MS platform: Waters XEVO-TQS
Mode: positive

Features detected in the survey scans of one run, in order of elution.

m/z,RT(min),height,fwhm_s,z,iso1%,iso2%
143.639,1.69,2.9e6,5,-,-,-
142.935,1.70,3.9e6,20,-,-,-
142.615,1.70,3.6e6,22,-,-,-
283.043,1.70,3.5e6,10,-,-,-
184.731,1.70,3.0e6,6,-,-,-
117.589,1.72,3.6e6,18,-,-,-
159.577,1.74,3.2e6,7,-,-,-
102.100,1.74,3.2e6,5,-,-,-
133.911,1.75,3.1e6,16,-,-,-
218.717,1.77,3.7e6,16,-,-,-
117.525,1.77,3.4e6,22,-,-,-
134.807,1.77,3.3e6,14,-,-,-
301.028,1.79,3.6e6,21,-,-,-
161.497,1.79,3.5e6,7,-,-,-
140.887,1.79,3.1e6,17,-,-,-
133.655,1.80,3.8e6,12,-,-,-
198.940,1.80,3.8e6,35,-,-,-
140.823,1.80,3.6e6,20,-,-,-
134.103,1.80,3.5e6,7,-,-,-
157.081,1.80,3.3e6,15,-,-,-
140.951,1.80,3.1e6,13,-,-,-
176.410,1.82,4.0e6,9,-,-,-
115.733,1.82,3.9e6,12,-,-,-
156.825,1.82,3.7e6,6,-,-,-
115.797,1.82,3.7e6,11,-,-,-
140.567,1.82,3.5e6,15,-,-,-
297.892,1.82,3.3e6,7,-,-,-
118.934,1.82,3.2e6,11,-,-,-
219.102,1.82,3.2e6,18,-,-,-
140.439,1.82,3.2e6,7,-,-,-
156.761,1.82,3.1e6,9,-,-,-
198.748,1.84,3.9e6,21,-,-,-
297.636,1.84,3.5e6,5,-,-,-
116.053,1.85,3.7e6,25,-,-,-
227.230,1.85,3.6e6,8,-,-,-
149.912,1.85,3.3e6,14,-,-,-
98.196,1.85,3.3e6,8,-,-,-
198.620,1.85,3.0e6,12,-,-,-
198.556,1.85,2.8e6,10,-,-,-
218.846,1.87,3.8e6,57,-,-,-
